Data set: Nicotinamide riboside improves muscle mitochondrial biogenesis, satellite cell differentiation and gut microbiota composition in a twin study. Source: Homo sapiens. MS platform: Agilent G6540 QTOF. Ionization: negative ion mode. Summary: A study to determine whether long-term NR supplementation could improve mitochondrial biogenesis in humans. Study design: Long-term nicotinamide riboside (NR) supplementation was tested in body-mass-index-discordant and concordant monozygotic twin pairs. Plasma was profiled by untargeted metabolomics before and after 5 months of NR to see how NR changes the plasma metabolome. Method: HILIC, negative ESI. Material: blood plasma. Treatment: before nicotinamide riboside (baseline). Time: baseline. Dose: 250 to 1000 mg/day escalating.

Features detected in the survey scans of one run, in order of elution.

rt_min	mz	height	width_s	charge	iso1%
7.44	809.004	8.0e2	23	-	-
7.44	296.997	7.8e2	13	-	-
7.44	417.000	7.7e2	6	-	-
7.44	259.000	7.7e2	24	-	-
7.45	438.999	8.7e2	17	-	-
7.45	244.986	7.7e2	8	-	-
7.46	651.010	8.3e2	6	-	-
7.47	458.996	9.3e2	17	-	-
7.47	336.995	8.5e2	8	-	-
7.47	531.000	8.3e2	22	-	-
7.47	648.999	7.9e2	5	-	-
7.47	350.992	7.9e2	10	-	-
7.47	343.996	7.8e2	7	-	-
7.48	466.996	8.3e2	15	-	-
7.48	406.994	8.1e2	15	-	-
7.49	512.990	7.8e2	5	-	-
7.50	384.991	9.4e2	9	-	-
7.50	456.991	9.3e2	6	-	-
7.50	374.993	8.9e2	4	-	-
7.51	314.989	8.0e2	10	-	-
7.51	634.998	7.9e2	14	-	-
7.52	356.992	1.2e3	12	-	-
7.52	344.991	9.7e2	4	-	-
7.52	228.992	8.6e2	17	-	-
7.54	294.988	1.0e3	12	-	-
7.54	382.997	7.9e2	26	-	-
7.57	246.961	9.0e2	5	-	-
7.57	244.990	8.5e2	4	-	-
7.58	160.842	8.1e2	6	-	-
7.60	478.997	8.2e2	15	-	-
7.60	388.994	8.0e2	12	-	-
7.60	294.982	7.8e2	4	-	-
7.60	584.996	7.8e2	12	-	-
7.61	308.998	1.1e3	15	-	-
7.62	240.993	8.1e2	5	-	-
7.63	432.994	7.8e2	9	-	-
7.65	350.994	1.0e3	6	-	-
7.65	218.988	9.5e2	19	-	-
7.65	466.995	9.1e2	9	-	-
7.65	422.997	8.9e2	15	-	-
7.66	268.987	1.2e3	33	-	-
7.66	348.996	1.1e3	5	-	-
7.66	306.997	9.6e2	11	-	-
7.66	391.001	9.3e2	4	-	-
7.66	368.991	8.9e2	18	-	-
7.66	678.992	8.0e2	9	-	-
7.66	717.001	8.0e2	12	-	-
7.66	561.000	7.8e2	7	-	-
7.67	408.994	1.1e3	17	-	-
7.67	314.992	8.7e2	10	-	-
7.68	368.984	1.2e3	4	-	-
7.68	356.996	1.1e3	10	-	-
7.68	324.993	9.7e2	26	-	-
7.68	394.991	8.5e2	4	-	-
7.68	484.995	8.3e2	28	-	-
7.68	669.001	8.1e2	13	-	-
7.69	460.993	8.1e2	8	-	-
7.69	392.994	8.0e2	7	-	-
7.69	452.997	8.0e2	32	-	-
7.69	322.999	7.9e2	5	-	-
7.69	516.996	7.8e2	53	-	-
7.70	338.993	8.9e2	24	-	-
7.70	423.002	8.3e2	8	-	-
7.71	456.995	9.4e2	17	-	-
7.71	388.989	8.0e2	6	-	-
7.72	390.999	8.8e2	18	-	-
7.72	416.992	8.7e2	9	-	-
7.73	526.998	8.0e2	12	-	-
7.75	318.988	9.3e2	16	-	-
7.75	341.001	8.3e2	16	-	-
7.75	585.005	7.8e2	9	-	-
7.76	244.985	8.8e2	4	-	-
7.76	586.999	8.6e2	28	-	-
7.76	396.990	7.8e2	16	-	-
7.78	533.000	9.2e2	16	-	-
7.78	308.998	8.7e2	6	-	-
7.79	358.995	1.1e3	40	-	-
7.79	508.993	8.3e2	10	-	-
7.80	294.983	8.7e2	9	-	-
7.80	711.003	8.6e2	8	-	-
7.81	470.996	8.5e2	10	-	-
7.82	554.999	8.2e2	32	-	-
7.82	534.996	8.0e2	31	-	-
7.82	292.988	8.0e2	20	-	-
7.82	487.001	7.9e2	13	-	-
7.82	320.999	7.8e2	9	-	-
7.83	376.989	1.2e3	10	-	-
7.84	453.001	7.8e2	5	-	-
7.85	490.992	1.0e3	4	-	-
7.85	504.999	8.4e2	7	-	-
7.85	518.996	8.1e2	18	-	-
7.86	406.997	7.8e2	15	-	-
7.87	418.995	9.8e2	24	-	-
7.87	368.987	8.3e2	7	-	-
7.87	597.002	8.2e2	5	-	-
7.88	468.992	1.1e3	16	-	-
7.88	370.992	8.0e2	5	-	-
7.88	530.988	7.9e2	6	-	-
7.88	434.997	7.9e2	16	-	-
7.88	777.006	7.9e2	12	-	-
